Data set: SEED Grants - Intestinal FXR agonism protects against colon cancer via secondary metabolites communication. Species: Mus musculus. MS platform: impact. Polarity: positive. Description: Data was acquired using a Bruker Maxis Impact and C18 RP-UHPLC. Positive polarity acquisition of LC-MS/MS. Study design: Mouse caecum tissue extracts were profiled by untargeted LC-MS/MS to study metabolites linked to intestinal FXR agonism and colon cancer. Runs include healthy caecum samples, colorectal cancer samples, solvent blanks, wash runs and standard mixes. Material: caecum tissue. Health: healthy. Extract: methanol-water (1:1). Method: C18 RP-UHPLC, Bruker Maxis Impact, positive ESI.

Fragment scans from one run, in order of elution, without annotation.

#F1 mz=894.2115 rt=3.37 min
(145.0497,16); (348.0857,157)
(349.0884,28); (374.0650,53)
(375.0720,15); (390.0410,115)
(391.0451,23); (408.0532,999)
(409.0556,224); (410.0541,51)
(411.0576,11); (552.0947,161)
(553.1004,51); (554.0946,15)
(570.1082,14); (714.1482,119)
(715.1536,38); (716.1481,10)
(732.1617,12); (876.2011,58)
(877.2025,23); (894.2105,276)

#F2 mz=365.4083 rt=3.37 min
(98.9688,77); (113.0737,78)
(116.9860,132); (122.0662,78)
(132.0836,122); (147.0632,106)
(148.0744,87); (153.0284,99)
(165.0073,115); (177.0082,202)
(179.0240,105); (189.0048,132)
(201.0079,86); (203.0268,95)
(219.0158,122); (239.0435,135)
(258.1104,110); (261.0274,124)
(347.0901,104); (348.0882,999)
(348.2122,81); (349.0929,361)

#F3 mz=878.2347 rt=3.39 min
(374.0655,69); (375.0684,15)
(390.0369,12); (392.0752,178)
(392.1265,11); (393.0796,27)
(394.0830,15); (408.0594,12)
(536.1184,999); (537.1232,272)
(538.1226,43); (554.1328,27)
(680.1580,75); (681.1627,30)
(698.1707,639); (699.1755,228)
(700.1746,51); (716.1796,17)
(842.2101,12); (860.2190,131)
(861.2234,45); (878.2339,553)

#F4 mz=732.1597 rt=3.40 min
(348.0865,312); (349.0891,49)
(374.0645,128); (375.0694,24)
(390.0424,139); (391.0451,23)
(408.0529,999); (409.0558,215)
(410.0546,33); (552.0944,102)
(553.1003,15); (732.1611,69)

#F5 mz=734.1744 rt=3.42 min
(348.0862,426); (349.0895,96)
(350.0948,12); (374.0647,153)
(375.0683,38); (390.0430,140)
(391.0492,22); (408.0529,999)
(409.0559,229); (410.0530,64)
(552.0964,79); (553.1013,21)
(732.1571,55); (734.1735,195)

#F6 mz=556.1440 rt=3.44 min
(120.0804,29); (130.0874,23)
(156.0831,29); (173.1279,36)
(187.1071,29); (227.1003,29)
(243.1347,29); (250.0858,29)
(260.1001,24); (284.1232,25)
(348.0862,439); (349.0894,80)
(350.0825,37); (374.0645,327)
(375.0603,37); (390.0356,27)
(392.0768,999); (393.0793,241)
(394.0879,33); (408.0489,23)
(536.3069,27); (556.1431,421)

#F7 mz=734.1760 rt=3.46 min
(136.0747,82); (143.1205,67)
(185.1270,109); (201.0865,98)
(228.1371,61); (263.1332,61)
(300.1522,113); (348.0878,201)
(349.0856,82); (374.0656,139)
(390.0449,999); (391.0449,236)
(392.0564,59); (406.1961,59)
(408.0526,761); (409.0553,161)
(534.0867,169); (535.0872,87)
(552.0935,156); (622.0278,156)
(732.1568,76); (734.1754,172)

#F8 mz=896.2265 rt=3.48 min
(348.0878,64); (374.0704,91)
(390.0430,999); (391.0475,190)
(392.0536,44); (408.0542,318)
(409.0589,77); (410.0617,26)
(534.0828,381); (535.0918,133)
(536.0908,57); (552.0961,353)
(553.0989,167); (554.1006,38)
(696.1447,70); (697.1389,34)
(714.1477,871); (715.1513,307)
(716.1517,144); (717.1526,30)
(894.2143,66); (896.2275,597)

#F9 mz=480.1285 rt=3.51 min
(107.0875,9); (120.0833,8)
(129.1026,7); (148.0605,8)
(159.0925,12); (187.1461,13)
(216.0864,8); (347.0757,15)
(348.0856,205); (349.0877,39)
(350.0938,12); (360.0848,19)
(374.0609,8); (390.0495,17)
(390.0977,175); (391.0999,39)
(408.0580,8); (420.1101,17)
(444.2751,9); (462.2787,17)
(463.2902,7); (480.1278,999)

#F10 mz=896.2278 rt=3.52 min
(120.0817,144); (187.1477,121)
(243.1295,152); (390.0419,999)
(391.0454,245); (392.0392,110)
(393.0477,125); (408.0540,689)
(409.0542,114); (410.0442,122)
(534.0837,165); (535.0883,153)
(552.0947,754); (696.1279,111)
(714.1462,807); (715.1450,359)
(734.1703,976); (735.1732,376)
(736.1752,123); (876.2068,120)
(894.2115,310); (896.2286,532)

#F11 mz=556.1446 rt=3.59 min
(348.0862,432); (349.0886,104)
(350.0903,9); (374.0654,569)
(375.0669,138); (376.0714,21)
(390.0397,10); (392.0757,684)
(393.0790,135); (394.0804,21)
(554.1310,9); (556.1439,999)

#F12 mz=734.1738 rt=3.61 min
(348.0858,144); (349.0879,22)
(374.0652,108); (375.0691,26)
(390.0424,999); (391.0452,220)
(392.0425,68); (393.0479,11)
(408.0534,317); (409.0555,64)
(410.0530,26); (474.0625,23)
(534.0844,197); (535.0864,65)
(536.0887,17); (552.0952,171)
(553.0995,50); (554.0974,17)
(734.1731,348)

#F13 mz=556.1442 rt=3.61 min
(136.0780,14); (151.0421,10)
(159.0943,12); (348.0430,11)
(348.0856,464); (348.1604,14)
(349.0895,157); (350.0921,18)
(374.0649,704); (375.0699,157)
(376.0689,17); (390.0418,28)
(392.0765,728); (393.0784,183)
(394.0841,35); (430.2415,10)
(479.1099,10); (494.1006,12)
(536.1225,12); (537.1200,14)
(554.1293,70); (556.1442,999)

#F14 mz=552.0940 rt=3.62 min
(120.0830,144); (128.0721,85)
(129.1049,81); (130.0845,114)
(136.0723,159); (143.1177,125)
(215.1055,84); (244.1284,79)
(299.1354,81); (348.0873,999)
(374.0663,943); (390.0434,362)
(392.0756,837); (408.0563,376)
(434.0893,127); (479.2567,80)
(494.1224,114); (526.1858,79)
(533.3467,92); (536.1210,97)
(549.2103,94); (552.0980,256)

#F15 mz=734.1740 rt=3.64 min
(201.1214,11); (348.0869,384)
(349.0865,67); (350.0898,11)
(374.0647,317); (375.0698,76)
(376.0696,11); (390.0421,999)
(391.0451,198); (392.0431,50)
(408.0527,893); (409.0559,239)
(410.0526,62); (474.0612,19)
(492.0734,11); (534.0845,141)
(535.0865,49); (552.0941,259)
(553.1003,82); (554.0955,33)
(732.1616,23); (734.1738,486)

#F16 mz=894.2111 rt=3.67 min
(244.0909,36); (348.0839,50)
(374.0676,89); (390.0420,716)
(391.0421,122); (408.0533,144)
(534.0814,124); (550.0753,55)
(552.0958,999); (553.0987,336)
(554.0957,77); (570.1090,59)
(696.1324,67); (697.1374,36)
(714.1479,893); (715.1464,276)
(716.1517,115); (732.1573,55)
(876.1973,170); (877.1934,59)
(892.1882,57); (894.2117,754)

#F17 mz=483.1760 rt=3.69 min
(110.0735,234); (156.0761,146)
(244.1196,999); (245.1205,173)
(255.1154,157); (257.1286,828)
(258.1349,497); (285.1227,377)
(286.1295,733); (287.1319,214)
(303.1313,580); (304.1411,310)
(333.1623,186); (361.1570,839)
(362.1604,218); (375.1718,162)
(393.1768,282); (394.1837,168)
(403.1665,348); (419.1588,178)
(438.2976,152); (465.1663,303)

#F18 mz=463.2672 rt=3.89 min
(107.0902,38); (133.0337,48)
(159.1158,36); (173.0951,40)
(173.1332,40); (205.0974,65)
(207.1149,42); (209.1332,36)
(233.0905,43); (251.1832,43)
(297.1578,53); (323.2347,54)
(333.2205,90); (341.1490,53)
(342.1581,81); (351.2303,131)
(352.2385,76); (369.2453,106)
(387.2505,86); (420.2862,38)
(445.2531,102); (463.2646,999)

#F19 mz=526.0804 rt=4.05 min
(120.0784,23); (129.0971,16)
(131.0849,15); (136.0782,21)
(265.1561,27); (348.0859,379)
(349.0969,42); (374.0651,267)
(375.0708,38); (376.0847,14)
(390.0422,999); (391.0432,210)
(392.0424,58); (393.0460,13)
(408.0539,154); (409.0680,31)
(410.0581,28); (411.2149,18)
(427.2191,14); (450.0668,16)
(461.2084,15); (526.0797,239)

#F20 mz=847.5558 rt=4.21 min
(129.1007,130); (251.1784,563)
(269.1909,217); (271.2047,172)
(287.2005,115); (327.2289,133)
(335.2372,141); (345.2416,440)
(351.2317,833); (352.2318,224)
(353.2472,400); (354.2464,115)
(369.2417,999); (370.2473,312)
(371.2574,632); (387.2526,880)
(388.2571,205); (389.2671,466)
(405.2619,536); (406.2656,176)
(407.2805,159); (423.2771,194)

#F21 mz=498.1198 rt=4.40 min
(157.0975,46); (225.1650,41)
(291.1584,41); (321.0798,40)
(347.0788,482); (348.0858,999)
(349.0879,202); (350.0856,40)
(397.2777,57); (399.2573,63)
(400.2505,60); (417.2668,38)
(423.1568,44); (427.2133,58)
(427.2758,40); (443.1880,47)
(445.2246,85); (461.2126,44)
(463.2330,147); (464.2387,36)
(481.2468,46); (498.1179,537)

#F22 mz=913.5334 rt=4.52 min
(253.1965,69); (254.1985,23)
(255.2104,266); (256.2137,55)
(273.2212,40); (283.2406,57)
(301.2510,20); (311.2362,33)
(329.2485,52); (353.2472,307)
(354.2493,58); (355.2592,22)
(371.2577,999); (372.2617,235)
(373.2676,42); (389.2683,727)
(390.2719,176); (391.2760,27)
(407.2782,242); (408.2815,64)
(425.2902,50); (447.2685,17)

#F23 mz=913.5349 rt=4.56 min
(159.1166,16); (213.1615,11)
(215.1427,11); (243.1364,11)
(261.1501,30); (263.1628,11)
(325.2522,21); (335.2376,12)
(353.2471,55); (354.2503,15)
(355.2635,104); (356.2684,35)
(371.2575,999); (372.2606,249)
(373.2698,89); (374.2769,18)
(389.2686,436); (390.2719,107)
(391.2813,40); (407.2801,31)
(447.2707,19); (453.2369,11)

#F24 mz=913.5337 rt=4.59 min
(155.0718,39); (227.1825,38)
(247.1686,72); (253.1917,39)
(311.2032,40); (335.2361,84)
(336.2379,37); (337.2541,82)
(353.2473,446); (354.2480,111)
(355.2622,684); (356.2670,176)
(371.2581,999); (372.2590,281)
(373.2728,415); (374.2769,88)
(389.2695,862); (390.2719,210)
(391.2791,69); (407.2791,37)
(408.3091,49); (453.2265,84)

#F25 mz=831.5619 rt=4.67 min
(159.1161,50); (163.1125,28)
(263.1629,28); (325.2526,44)
(335.2361,196); (336.2405,44)
(343.2619,114); (353.2465,813)
(354.2516,225); (355.2626,460)
(356.2655,114); (369.2423,98)
(371.2579,999); (372.2611,250)
(373.2734,278); (374.2728,45)
(387.2531,31); (389.2681,800)
(390.2714,171); (391.2756,42)
(407.2779,331); (408.2805,88)

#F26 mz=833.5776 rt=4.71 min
(163.1138,79); (201.1615,97)
(245.1587,111); (261.1898,79)
(273.2220,178); (285.2568,103)
(331.2649,494); (335.2365,127)
(339.2302,221); (353.2480,703)
(354.2461,201); (355.2611,686)
(356.2647,154); (357.2390,194)
(371.2574,912); (372.2633,326)
(373.2729,924); (374.2780,342)
(389.2683,999); (390.2714,377)
(391.2837,282); (409.2996,80)

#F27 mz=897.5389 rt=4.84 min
(159.1184,12); (209.1512,10)
(213.0914,11); (245.1521,13)
(319.2442,15); (320.2444,11)
(337.2497,56); (338.2560,14)
(341.2468,28); (342.2455,11)
(353.2417,11); (355.2624,999)
(356.2659,236); (357.2741,48)
(359.2571,24); (373.2744,392)
(374.2777,88); (391.2830,38)
(408.3133,34); (426.3247,19)
(818.5892,10)

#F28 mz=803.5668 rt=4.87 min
(159.1192,16); (199.1498,12)
(231.1377,14); (233.1509,14)
(245.1549,13); (281.2231,19)
(305.2272,12); (323.2357,48)
(324.2401,19); (335.2373,13)
(341.2470,999); (342.2507,240)
(343.2534,17); (353.2451,42)
(355.2642,30); (356.2669,12)
(359.2578,542); (360.2607,100)
(373.2716,13); (377.2684,50)
(412.3085,59); (789.5416,18)

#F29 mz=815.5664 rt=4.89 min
(136.0766,84); (173.1318,82)
(245.1513,98); (246.1563,57)
(271.1691,190); (285.1850,57)
(317.2267,56); (335.2348,253)
(336.2470,102); (341.2461,108)
(353.2471,999); (354.2498,238)
(355.2613,714); (356.2672,168)
(371.2593,513); (372.2606,149)
(373.2726,506); (374.2774,107)
(389.2673,506); (390.2716,95)
(407.2742,97); (409.1674,94)

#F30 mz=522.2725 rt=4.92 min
(141.0699,107); (159.1183,151)
(170.1053,104); (183.1136,114)
(187.1154,110); (188.0683,107)
(197.1321,126); (211.1498,160)
(213.1708,117); (229.1539,156)
(245.1530,153); (261.1816,102)
(271.1641,172); (335.2346,273)
(343.2602,214); (353.2467,901)
(354.2512,301); (371.2560,999)
(372.2605,368); (389.2651,128)
(390.2662,118); (469.2257,158)

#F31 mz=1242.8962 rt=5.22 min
(337.2545,15); (355.2626,488)
(356.2663,124); (373.2734,999)
(374.2762,262); (375.2791,34)
(391.2837,146); (392.2866,37)
(426.3210,961); (427.3238,241)
(428.3264,37); (431.2778,56)
(781.5634,19); (782.5649,14)
(799.5693,91); (800.5737,41)
(817.5820,528); (818.5851,258)
(819.5873,66); (834.6074,61)
(835.6107,26); (839.5696,24)

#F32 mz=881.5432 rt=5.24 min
(136.0765,25); (195.1376,18)
(235.1668,24); (245.1523,25)
(261.1822,19); (327.2693,25)
(337.2508,49); (339.2692,85)
(353.2460,26); (355.2624,999)
(356.2674,229); (357.2778,575)
(358.2813,175); (373.2731,721)
(374.2762,182); (375.2857,41)
(387.1789,21); (391.2811,39)
(409.1627,326); (410.1650,95)
(456.2156,20); (473.3205,19)

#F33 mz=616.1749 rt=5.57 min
(111.0908,7); (162.0590,10)
(208.9753,9); (247.1730,7)
(265.1613,8); (356.2304,7)
(357.2716,7); (416.1847,7)
(430.2291,7); (498.1516,21)
(512.1616,7); (523.2945,15)
(543.1540,8); (544.1482,7)
(555.1719,26); (556.1556,14)
(557.1624,483); (558.1654,142)
(559.1693,15); (601.1525,8)
(614.1804,47); (616.1757,999)

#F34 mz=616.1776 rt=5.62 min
(138.1007,10); (213.0691,10)
(229.1081,10); (335.1464,11)
(348.0762,10); (357.2808,14)
(379.1614,13); (414.2354,12)
(456.2614,11); (498.1516,22)
(499.1439,11); (523.2935,34)
(543.1439,24); (544.1480,10)
(555.1625,19); (555.2015,10)
(556.1624,12); (557.1624,399)
(558.1651,182); (559.1757,25)
(614.1701,26); (616.1746,999)

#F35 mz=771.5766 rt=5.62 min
(175.1459,32); (215.1783,32)
(233.1529,36); (261.1860,34)
(283.2412,56); (307.2405,48)
(309.2570,52); (325.2518,198)
(326.2577,45); (339.2700,56)
(341.2459,49); (343.2629,999)
(344.2663,285); (355.2634,68)
(357.2781,297); (358.2808,83)
(359.2572,52); (361.2725,108)
(373.2739,125); (374.2698,34)
(391.2490,36); (391.2849,49)

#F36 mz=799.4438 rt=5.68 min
(101.0686,63); (110.0737,96)
(120.0792,57); (136.0773,79)
(205.1922,55); (226.1211,69)
(229.1228,66); (271.1138,64)
(295.1431,54); (355.2762,65)
(361.0364,184); (373.2870,80)
(374.2766,71); (391.2853,101)
(408.3089,53); (409.1625,999)
(410.1687,353); (411.2461,66)
(413.2653,244); (538.5251,51)
(609.3259,50); (622.0275,50)

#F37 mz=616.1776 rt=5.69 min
(95.0868,30); (128.0284,23)
(140.0669,45); (170.0355,23)
(226.0793,24); (233.0873,24)
(246.9745,23); (248.0714,24)
(393.3334,25); (401.2271,27)
(493.3611,21); (498.1591,26)
(533.2836,22); (554.2492,22)
(555.1683,57); (557.1614,415)
(558.1682,176); (558.2613,26)
(573.2852,23); (587.1472,21)
(614.1822,45); (616.1775,999)

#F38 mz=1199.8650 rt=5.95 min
(413.2662,24); (415.2813,999)
(416.2845,251); (417.2881,32)
(433.2921,243); (434.2953,60)
(807.5731,198); (808.5766,96)
(809.5773,26)

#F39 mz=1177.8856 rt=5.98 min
(339.2682,60); (340.2717,15)
(357.2786,999); (358.2821,250)
(359.2855,30); (375.2891,151)
(376.2927,38); (393.2997,16)
(767.5807,21); (768.5836,12)
(785.5916,117); (786.5956,57)
(787.5991,14)

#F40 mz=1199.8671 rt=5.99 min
(413.2658,76); (414.2703,21)
(415.2813,999); (416.2850,255)
(417.2878,34); (433.2922,243)
(434.2956,62); (807.5736,183)
(808.5766,89); (809.5812,24)

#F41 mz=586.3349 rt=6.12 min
(109.0283,56); (145.0571,57)
(147.0630,73); (174.0501,61)
(184.0408,68); (207.0050,123)
(225.0159,76); (243.0259,118)
(252.2688,999); (253.2711,176)
(257.2234,47); (270.2787,103)
(286.0679,145); (299.1356,61)
(332.0457,44); (350.2459,96)
(355.2708,60); (356.2646,147)
(357.2676,72); (440.3497,47)
(494.2852,323); (558.0168,95)

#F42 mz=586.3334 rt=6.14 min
(98.9843,138); (102.0669,52)
(147.0585,61); (152.0801,52)
(174.0496,56); (178.0657,56)
(191.1073,62); (207.0049,67)
(243.0285,67); (252.2677,999)
(253.2740,216); (270.2763,214)
(286.0643,108); (287.0693,58)
(342.2521,145); (350.2431,158)
(356.2664,56); (413.2984,106)
(494.2845,478); (495.2821,60)
(508.0945,61); (586.3279,104)

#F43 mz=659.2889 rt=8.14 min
(184.8893,37); (189.0688,27)
(224.9234,27); (245.2233,29)
(252.7569,25); (262.0497,30)
(300.2460,35); (315.0628,34)
(315.3883,26); (323.1799,29)
(335.2567,35); (345.9683,25)
(390.2943,29); (417.0691,28)
(530.3760,27); (552.0785,32)
(583.2563,44); (584.2617,29)
(603.4144,29); (639.2809,35)
(639.3369,30); (659.2864,999)

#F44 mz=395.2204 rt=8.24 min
(116.9760,198); (130.9997,201)
(134.9960,156); (145.0162,180)
(148.9635,210); (153.0188,189)
(158.9964,261); (161.0106,230)
(167.0367,190); (170.9953,357)
(173.0109,330); (174.9903,999)
(176.9864,430); (177.0022,312)
(181.0510,166); (185.0099,370)
(187.0261,202); (189.0058,975)
(190.9990,176); (203.0221,224)
(209.0836,155); (367.1997,264)

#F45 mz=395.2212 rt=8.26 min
(116.9802,212); (134.9954,280)
(143.0008,151); (148.9647,152)
(149.0105,176); (158.9953,240)
(161.0131,308); (170.9981,327)
(173.0077,225); (174.9904,999)
(176.9871,320); (177.0000,283)
(181.0537,198); (185.0124,225)
(187.0259,222); (189.0063,840)
(191.0019,224); (191.0214,191)
(195.0647,164); (199.0300,141)
(203.0214,173); (367.1971,218)

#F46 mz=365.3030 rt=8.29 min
(158.9981,50); (161.0046,55)
(163.1491,59); (174.9848,47)
(181.0584,51); (189.1062,49)
(199.1111,67); (203.0213,45)
(204.1256,45); (211.0829,44)
(219.1440,64); (258.0717,45)
(260.9724,55); (292.8861,47)
(306.1387,43); (308.1373,52)
(310.1970,47); (338.8021,52)
(346.1796,47); (346.3057,73)
(363.2856,237); (365.3035,999)

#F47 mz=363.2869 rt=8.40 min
(109.1008,44); (124.0436,44)
(145.0028,43); (151.0069,48)
(159.0822,58); (185.0077,62)
(185.0882,48); (214.0203,57)
(216.0177,50); (223.0892,70)
(235.0841,96); (237.1008,47)
(238.0648,74); (251.0807,999)
(252.0903,308); (253.1029,272)
(265.0954,205); (266.1060,144)
(279.0250,50); (301.1594,43)
(339.2230,55); (350.1939,102)

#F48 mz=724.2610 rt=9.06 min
(101.0706,118); (204.0912,13)
(215.1405,15); (415.1100,22)
(415.1549,13); (565.2438,15)
(566.1065,24); (621.1663,13)
(621.3093,13); (624.1592,13)
(627.1790,43); (628.1689,18)
(638.1353,13); (667.2031,55)
(669.2110,26); (670.1944,13)
(677.2208,24); (683.2332,999)
(684.2401,323); (685.2335,421)
(686.2360,133); (687.2327,21)

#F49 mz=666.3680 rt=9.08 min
(189.1620,66); (213.1674,56)
(215.1417,140); (223.0531,199)
(226.9872,52); (271.2071,147)
(279.1148,193); (321.0208,61)
(335.1807,132); (377.0876,51)
(433.1500,126); (453.1285,178)
(509.1852,294); (510.1918,102)
(523.4753,66); (524.4850,70)
(565.2495,72); (566.2524,90)
(621.3102,999); (622.0290,167)
(622.3132,229); (623.3143,120)

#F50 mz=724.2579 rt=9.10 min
(101.0706,26); (107.0973,19)
(124.0910,19); (137.0539,23)
(200.0980,19); (305.1541,19)
(335.0307,22); (381.0631,38)
(627.1736,36); (629.1654,32)
(658.3845,19); (667.2078,96)
(669.1862,27); (669.2325,32)
(683.2343,999); (684.2368,371)
(684.3497,19); (685.2272,413)
(686.2283,72); (687.2067,24)
(687.2446,21); (692.3511,20)

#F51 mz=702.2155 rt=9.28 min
(167.0583,160); (223.0638,413)
(224.0644,99); (225.0440,333)
(266.9980,98); (281.0528,115)
(285.0098,392); (286.0108,107)
(299.0628,599); (300.0612,114)
(301.0594,100); (303.0210,119)
(341.0184,129); (355.0711,999)
(356.0714,371); (357.0671,253)
(359.0286,576); (360.0320,128)
(371.1006,184); (373.0882,145)
(429.0901,279); (430.0878,157)

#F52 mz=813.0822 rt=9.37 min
(115.0759,377); (118.0930,371)
(157.1366,355); (233.1747,555)
(291.2213,463); (313.1929,405)
(331.2085,420); (389.2592,518)
(413.1960,355); (447.2971,999)
(474.0950,371); (505.3339,389)
(552.5443,487); (554.3815,349)
(563.3846,775); (621.4240,779)
(622.4169,340); (679.4644,469)
(736.4992,337); (737.4910,496)
(795.5370,417); (797.5502,313)

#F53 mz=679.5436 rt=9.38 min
(102.0553,49); (107.0918,61)
(142.9375,163); (147.1163,52)
(163.1541,46); (167.0712,47)
(240.2698,59); (252.8358,55)
(287.1700,56); (299.1774,53)
(308.2951,92); (326.3039,189)
(382.8318,50); (384.7760,53)
(520.5208,90); (536.5121,75)
(537.5022,100); (538.5194,999)
(539.5237,212); (540.5324,84)
(578.4624,45); (677.4530,66)

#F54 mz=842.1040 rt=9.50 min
(99.0832,228); (117.0911,888)
(157.1241,353); (175.1344,314)
(215.1637,149); (233.1731,879)
(255.1595,162); (284.8179,142)
(389.2544,546); (447.2905,461)
(505.3338,394); (506.3466,197)
(511.2756,150); (563.3755,999)
(603.4069,186); (621.4223,408)
(679.4603,464); (680.4666,185)
(737.5014,670); (738.5159,221)
(795.5486,307); (796.5479,226)

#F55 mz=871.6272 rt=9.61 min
(117.0917,380); (175.1326,519)
(215.1663,382); (233.1759,947)
(291.2171,384); (331.2095,367)
(387.2337,304); (389.2524,724)
(390.2484,654); (447.2908,999)
(448.2847,282); (503.3261,300)
(505.3295,732); (506.3445,335)
(563.3810,859); (621.4160,954)
(679.4671,854); (680.4618,260)
(737.4900,530); (738.5162,290)
(795.5444,764); (853.5950,385)

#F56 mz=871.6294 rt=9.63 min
(117.0945,387); (157.1246,259)
(175.1334,531); (233.1751,396)
(291.2154,199); (389.2518,223)
(447.2930,840); (448.3008,309)
(503.3312,191); (505.3324,540)
(506.3423,327); (563.3775,756)
(564.3727,270); (621.4240,999)
(622.4211,235); (679.4633,554)
(680.4654,227); (737.5021,564)
(738.4968,190); (795.5375,303)
(796.5541,303); (853.5741,205)

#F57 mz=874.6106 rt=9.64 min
(115.0737,87); (117.0910,183)
(215.1691,84); (255.1622,104)
(389.2447,120); (447.2961,335)
(448.2962,100); (449.2934,79)
(505.3370,310); (563.3838,200)
(564.3795,126); (621.4155,278)
(622.4238,121); (623.4410,83)
(661.4477,84); (679.4597,177)
(680.4677,128); (737.5020,357)
(738.5151,123); (739.5023,85)
(795.5486,300); (874.6086,999)

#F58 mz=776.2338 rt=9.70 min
(167.0537,75); (223.0637,362)
(225.0456,190); (268.9800,67)
(281.0502,161); (285.0130,191)
(297.0838,112); (299.0628,627)
(300.0656,91); (301.0591,85)
(341.0204,148); (355.0710,999)
(356.0729,326); (357.0689,169)
(359.0286,515); (360.0300,133)
(371.1036,300); (372.1041,119)
(373.0891,154); (415.0401,80)
(429.0889,229); (430.0906,109)

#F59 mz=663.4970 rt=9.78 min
(161.1424,22); (163.0522,22)
(211.0320,28); (237.2178,26)
(242.8630,25); (261.1901,27)
(281.2189,25); (421.2684,153)
(422.2646,40); (439.2764,21)
(439.8895,26); (495.2769,26)
(576.4670,109); (577.4593,50)
(578.4599,24); (601.4943,22)
(622.0273,72); (626.2654,21)
(646.4736,33); (646.5065,22)
(660.9083,26); (663.4927,999)

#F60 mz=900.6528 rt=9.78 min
(115.0743,516); (157.1196,471)
(175.1344,999); (233.1780,345)
(389.2472,667); (390.2553,346)
(429.2792,317); (447.2941,715)
(448.2930,566); (487.3293,351)
(505.3348,868); (563.3749,501)
(564.4903,294); (621.4181,549)
(622.4195,345); (679.4554,730)
(680.4669,407); (737.4981,642)
(738.5048,335); (795.5428,736)
(796.5471,350); (853.5836,450)

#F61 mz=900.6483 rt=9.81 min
(117.0901,355); (175.1340,599)
(206.1417,397); (233.1747,531)
(291.2152,305); (331.2119,277)
(389.2537,614); (447.2952,999)
(448.2958,307); (505.3310,977)
(506.3447,323); (563.3751,618)
(564.4958,250); (621.4142,865)
(679.4600,767); (680.4630,311)
(735.4896,300); (737.5002,707)
(738.4972,305); (795.5422,619)
(796.5461,313); (853.5829,314)

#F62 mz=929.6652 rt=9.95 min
(117.0925,334); (157.1216,291)
(175.1335,407); (215.1474,427)
(233.1782,566); (331.2102,288)
(371.2438,368); (387.2375,247)
(389.2517,284); (447.3010,546)
(505.3366,799); (506.3380,239)
(563.3804,549); (621.4152,371)
(622.4268,306); (679.4643,580)
(680.4747,399); (737.5017,999)
(738.5050,260); (795.5431,656)
(853.5789,706); (912.6187,309)

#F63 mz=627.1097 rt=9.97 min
(175.0330,334); (175.1344,307)
(313.1960,242); (331.2066,226)
(353.2310,203); (387.2495,288)
(389.2528,842); (409.2591,366)
(438.2964,209); (447.2962,749)
(448.2942,361); (467.3197,352)
(496.3263,201); (505.3347,999)
(563.3730,358); (564.3935,227)
(612.9061,276); (621.4209,854)
(622.4266,252); (624.0264,279)
(625.0307,259); (625.4785,303)
